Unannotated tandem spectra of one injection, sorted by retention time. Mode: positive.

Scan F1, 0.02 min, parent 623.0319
623.032 100
540.006 87
477.990 38
558.015 29
475.995 26
393.971 23
455.985 17
413.975 15
415.968 13
331.955 12
541.010 11
351.960 9
291.941 7
353.954 6
289.944 6
287.947 6
290.928 6
395.968 5
559.019 5
478.984 5
333.947 4
373.960 4
125.992 4
311.948 4
352.951 4
457.980 4
391.972 4
329.959 4

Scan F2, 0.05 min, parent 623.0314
540.006 100
623.034 83
477.990 38
558.016 33
393.968 22
475.995 18
455.986 17
413.976 17
331.954 13
351.958 11
415.970 10
541.008 10
289.945 7
559.019 6
478.981 5
457.981 5
287.947 5
395.968 5
333.951 5
329.961 4
125.992 4

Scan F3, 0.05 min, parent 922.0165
922.023 100
725.659 5

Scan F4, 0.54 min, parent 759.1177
622.030 100
121.064 31
623.027 13
138.095 11
122.067 7
198.088 5
466.029 4

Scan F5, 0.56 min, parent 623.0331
540.006 100
623.032 92
477.991 37
558.018 30
393.969 24
475.993 22
455.982 20
413.978 19
541.003 17
331.952 13
415.969 12
457.984 10
287.945 7
351.961 6
289.947 6
353.955 6
290.929 6
269.935 5
329.955 5
559.016 5
168.005 5
125.994 4
311.948 4
416.946 4
493.994 4
478.987 4

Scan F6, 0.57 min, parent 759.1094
622.029 100
121.065 34
623.027 22
138.093 12
540.006 5

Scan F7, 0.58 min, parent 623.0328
540.007 100
623.031 97
477.988 39
558.021 35
475.988 27
455.987 20
393.972 20
413.972 18
541.008 13
415.970 13
331.955 12
351.960 8
289.944 8
395.967 7
457.988 7
478.987 6
329.959 6
290.926 5
269.937 5
352.940 5
559.019 5
349.962 5
287.951 5
248.980 5
125.991 5
204.976 5
416.958 5
476.995 4

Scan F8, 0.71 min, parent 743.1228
622.029 100
105.069 16
623.033 13
122.095 8

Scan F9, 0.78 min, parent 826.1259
622.030 100
188.070 83
205.098 20
623.022 14
189.067 10
146.056 9
206.101 6
622.921 4

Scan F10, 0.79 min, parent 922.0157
922.015 100
205.096 11
198.086 10
227.077 7
249.054 6
612.023 6
730.991 6
453.962 6
627.202 6
301.110 5

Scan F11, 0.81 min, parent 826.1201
622.030 100
188.071 53
205.094 14
623.029 12
622.977 6
189.070 5

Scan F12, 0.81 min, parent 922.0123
227.079 100
389.945 47
828.122 41
588.085 40

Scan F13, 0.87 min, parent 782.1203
144.080 100
161.105 13
145.086 11
227.070 10
621.984 10
622.047 8
297.015 5
188.072 5
209.035 5
637.641 5
593.977 5

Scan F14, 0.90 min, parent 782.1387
144.081 100
622.022 21
145.086 16
227.083 12
261.148 7
205.056 7
161.109 6
143.079 5
676.142 5
191.068 5

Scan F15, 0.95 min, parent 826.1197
622.029 100
188.072 54
623.036 19
205.097 16
189.075 9

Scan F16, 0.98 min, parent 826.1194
622.030 100
188.071 63
623.028 15
205.096 12
189.073 5
146.063 4
621.866 4

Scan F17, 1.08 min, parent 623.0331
540.007 100
623.031 86
477.988 39
475.992 26
558.016 25
455.985 24
393.970 24
415.971 15
413.979 14
331.954 14
541.011 11
351.960 8
289.941 8
457.981 7
329.960 6
287.949 5
373.963 5
559.017 5
290.927 5
395.961 5
291.938 4
333.952 4
274.930 4
411.980 4

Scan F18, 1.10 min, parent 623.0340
540.006 100
623.032 88
477.985 34
558.018 31
393.972 27
455.991 25
475.991 25
331.954 17
413.977 14
415.973 14
351.959 10
541.006 10
395.966 6
289.947 6
309.952 6
457.984 5
373.964 5
559.020 5
478.983 5
291.940 5
333.949 5
290.926 5
329.959 4
125.993 4
353.949 4
245.939 4
352.945 4

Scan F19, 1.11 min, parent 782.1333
144.080 100
622.034 27
145.081 11
161.109 9
623.033 6
539.995 5

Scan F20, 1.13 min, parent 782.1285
144.082 100
145.084 14
161.109 13
622.025 11

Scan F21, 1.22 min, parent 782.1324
144.081 100
622.032 12
145.087 11
161.108 7

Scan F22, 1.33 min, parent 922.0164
922.015 100
790.014 8
604.071 5

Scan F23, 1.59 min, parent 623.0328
540.007 100
623.032 83
477.989 38
558.018 35
393.970 23
475.993 23
455.987 19
415.973 16
413.976 15
541.008 14
331.955 12
351.960 9
289.940 7
125.992 6
329.960 5
457.979 5
287.949 5
353.953 5
478.986 5
373.962 5
411.978 5
333.945 5
291.939 5
352.944 5
245.941 4
395.963 4

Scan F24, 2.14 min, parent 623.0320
540.004 100
623.032 80
477.990 33
558.017 32
393.971 22
455.990 22
475.994 22
413.976 15
541.007 15
331.951 11
415.970 11
351.960 10
289.941 7
457.980 6
291.937 5
395.965 5
478.993 5
269.934 5
287.950 5
311.950 5
245.939 4
333.940 4
373.962 4

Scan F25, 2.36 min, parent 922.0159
922.015 100
242.105 4
297.044 4
299.193 4
453.205 4

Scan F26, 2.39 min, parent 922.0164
922.015 100
790.005 10
182.078 7
684.177 6
748.108 6
120.984 6
590.248 6
244.010 6
444.016 6

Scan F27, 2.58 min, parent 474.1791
301.070 100
248.084 10
302.072 10
196.090 9
301.016 6
303.082 6
300.982 6
100.036 6
116.072 5
190.066 5
171.087 5
245.056 5
197.068 5
215.046 5
301.179 5
168.023 5
218.074 5
379.230 5
208.072 4
212.056 4
162.137 4
193.132 4

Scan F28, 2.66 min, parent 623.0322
540.005 100
623.031 84
477.989 37
558.018 32
455.990 22
475.993 21
393.971 21
413.975 14
331.956 14
415.972 11
289.941 10
351.958 9
540.992 9
457.984 7
395.969 5
353.948 5
373.966 5
287.948 5
125.992 4
352.950 4

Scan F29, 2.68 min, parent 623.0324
540.007 100
623.033 85
477.990 38
558.015 34
393.970 25
475.994 24
455.987 21
415.975 16
413.976 14
331.950 13
541.009 12
351.959 10
289.944 9
290.925 8
291.939 7
333.946 6
457.977 6
478.983 5
373.963 5
125.994 5
353.957 5
349.964 4
559.021 4
329.957 4

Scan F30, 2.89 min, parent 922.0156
922.014 100
252.056 5
322.116 5
855.017 5
695.194 5
222.093 4
302.068 4
511.142 4
253.075 4
565.147 4
230.146 4
300.112 4
325.147 4
477.337 4

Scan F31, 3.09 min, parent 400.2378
120.083 100
143.118 49
173.127 23
167.078 22
172.107 17
255.147 17
185.087 17
272.174 16
171.115 15
298.175 15
157.097 13
175.117 13
392.743 11
201.124 11
271.130 11
214.131 10
158.092 9
121.080 9
300.194 9
328.196 9
185.047 9
312.175 9
256.148 8
112.090 8
393.229 7
245.128 7
298.128 7
252.171 6

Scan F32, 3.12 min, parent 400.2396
120.082 100
185.094 66
143.119 65
255.148 35
167.083 30
173.132 26
175.119 24
171.112 22
272.163 20
157.095 18
255.123 16
103.055 16
158.094 12
201.114 12
245.130 12
212.140 11
112.088 11
121.081 11
116.068 11
172.112 11
273.177 11
329.193 10
280.143 9
313.185 9
197.110 9
314.149 9
352.220 8
297.178 8

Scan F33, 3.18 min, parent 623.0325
540.007 100
623.031 81
477.989 37
558.015 32
475.991 26
455.990 22
393.970 21
413.975 14
331.954 12
415.973 11
351.962 11
289.942 10
541.010 9
457.981 7
478.989 6
373.964 5
287.950 5
290.925 5
353.955 5
349.966 5
292.923 5
269.938 4
311.950 4
333.944 4
291.939 4
245.935 4

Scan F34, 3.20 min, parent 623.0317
540.006 100
623.033 73
477.990 38
558.019 32
393.969 29
455.987 22
475.994 22
413.978 12
415.974 12
351.962 11
331.951 10
541.016 9
289.942 9
457.987 9
329.958 5
269.940 5
353.954 5
373.965 5
478.991 4
290.928 4
559.024 4
333.951 4
287.944 4

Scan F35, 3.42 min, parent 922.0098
922.016 100
790.001 9
299.142 7
181.068 6
610.234 5
692.248 5
682.135 5

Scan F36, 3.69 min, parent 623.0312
540.005 100
623.033 95
477.988 42
558.018 35
475.991 24
393.971 23
413.975 17
455.987 17
331.953 16
415.972 14
541.012 11
351.963 11
457.982 9
289.944 8
287.945 7
290.929 6
269.939 5
416.957 5
559.025 5
353.960 5
333.949 4
125.991 4
478.989 4
395.965 4
291.931 4
414.963 4

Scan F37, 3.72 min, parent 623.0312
540.005 100
623.032 92
477.988 38
558.015 29
475.992 25
393.967 23
455.985 20
413.978 17
331.953 14
540.997 11
415.970 11
351.961 9
289.946 8
329.956 7
457.980 6
287.948 5
478.987 5
291.940 5
204.973 4
371.965 4
373.961 4

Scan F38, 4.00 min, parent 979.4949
277.116 100
259.104 88
120.079 83
405.176 58
348.158 49
260.109 20
219.117 19
979.480 19
518.272 14
348.120 14
129.101 13
349.152 13
406.182 13
191.126 11
121.079 10
278.118 10
330.148 9
218.144 9
276.134 8
231.112 8
249.119 8
147.112 7
350.116 7
259.043 6
332.197 6
644.023 6
663.218 6
518.226 6

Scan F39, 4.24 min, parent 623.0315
540.004 100
623.034 85
477.987 43
558.017 37
393.971 27
475.993 26
455.989 20
413.975 19
415.972 16
331.953 15
351.959 13
541.010 11
289.941 8
457.979 8
373.964 7
353.958 7
291.940 7
478.979 6
391.980 6
559.022 6
290.928 6
416.958 6
329.960 6
395.961 5
349.968 5
287.947 5
333.950 5
269.933 5

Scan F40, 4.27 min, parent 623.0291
540.004 100
623.032 89
477.988 45
558.020 32
475.993 28
393.972 27
455.985 25
413.980 24
415.972 18
331.955 15
351.959 15
541.009 13
457.978 8
269.935 8
478.986 7
289.946 7
333.951 7
373.961 6
204.977 6
290.930 6
353.956 5
291.939 5
352.947 5
395.964 5
493.999 5
349.967 4
287.945 4
329.957 4

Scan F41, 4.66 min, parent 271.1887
271.188 100
159.110 8
208.118 7
156.170 7
212.255 7
143.096 6
168.103 6
207.019 6
156.141 5
171.053 5
254.248 5

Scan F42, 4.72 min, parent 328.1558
282.150 100
328.156 32
179.096 22
137.062 21
283.149 21
213.092 20
233.035 17
152.064 16
158.098 16
228.104 15
229.082 14
229.099 11
239.095 11
153.071 10
104.045 8
238.104 7
240.103 7
251.043 6
151.079 6
215.027 6
123.077 5
183.083 5
199.157 5
212.108 5
226.087 5
150.052 5
203.081 5
124.051 5

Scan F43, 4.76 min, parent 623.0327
540.005 100
623.031 95
477.988 42
558.019 33
393.969 29
475.991 27
455.990 23
415.967 19
413.976 19
331.951 14
541.011 13
351.965 8
287.949 7
289.946 7
248.982 6
125.993 6
245.934 5
353.960 5
539.894 5
269.937 5
416.957 5
456.993 5
395.959 5
457.984 4
352.943 4
333.958 4

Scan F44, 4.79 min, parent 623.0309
623.034 100
540.006 97
477.989 37
558.016 36
475.993 26
413.976 20
393.969 20
455.986 19
331.954 17
415.970 16
351.964 11
541.011 11
289.940 8
457.986 8
329.961 8
291.937 7
353.961 7
373.971 6
290.928 6
395.962 5
269.937 5
125.992 5
349.956 5
478.986 4
287.949 4
311.945 4
414.970 4
416.958 4

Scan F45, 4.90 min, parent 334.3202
334.319 100
305.296 43
317.298 24
95.061 13
240.269 7
122.086 6
306.295 5
109.074 5
318.296 5
241.282 4
122.070 4
234.026 4
151.108 4
96.076 4
306.279 3
124.087 3
290.277 3
175.121 3
149.064 3
331.135 3
107.053 3
113.093 3
104.970 3
110.072 3
213.073 3
245.112 3
96.057 3
162.072 3

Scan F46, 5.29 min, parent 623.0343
540.005 100
623.034 90
477.987 40
558.016 38
393.971 22
475.990 22
455.985 19
541.006 13
415.969 13
413.972 13
331.951 12
289.945 10
351.958 8
457.984 7
395.966 6
373.963 6
287.947 5
559.015 5
291.942 5
329.954 5
333.940 5
311.949 4
274.929 4
269.937 4
539.896 4
125.994 4
349.969 4

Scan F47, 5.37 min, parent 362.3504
362.354 100
333.324 42
345.322 23
334.327 18
268.298 13
346.325 10
95.057 7
280.285 6
345.262 6
96.067 5
195.117 5
145.052 4
121.064 4
117.069 4
151.114 3
161.093 3
121.098 3
167.037 3
109.076 3
163.110 3
320.231 3
133.105 3

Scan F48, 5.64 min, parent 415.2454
415.245 100
205.119 13
385.225 5
391.223 3
132.085 3
159.067 3

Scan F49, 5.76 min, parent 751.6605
398.316 100
376.333 32
389.345 29
399.316 26
377.337 11
376.293 6
112.084 5
95.050 4

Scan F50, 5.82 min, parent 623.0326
540.005 100
623.032 76
477.987 43
558.015 39
475.992 30
393.969 22
455.988 21
413.975 20
415.972 14
331.956 12
541.007 11
289.937 10
351.956 8
395.964 7
349.964 6
125.996 6
478.977 6
457.960 6
457.983 6
373.963 6
290.928 6
494.005 5
329.959 5
274.930 5
287.946 5
353.961 5
352.946 4
245.941 4

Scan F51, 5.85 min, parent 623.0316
540.005 100
623.031 88
477.987 43
558.014 33
475.994 28
455.988 21
393.967 21
415.975 19
413.976 15
331.952 13
541.011 13
351.960 11
291.935 9
353.955 8
416.954 7
289.939 6
290.926 6
395.960 6
373.964 5
354.948 5
329.954 5
478.991 5
457.985 5
287.948 5
559.013 4
477.917 4
411.980 4
333.951 4

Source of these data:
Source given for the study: animalia
Instrument: maXis
Preparation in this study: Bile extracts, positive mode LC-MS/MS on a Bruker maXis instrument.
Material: bile
Method: positive mode LC-MS/MS, maXis
Project: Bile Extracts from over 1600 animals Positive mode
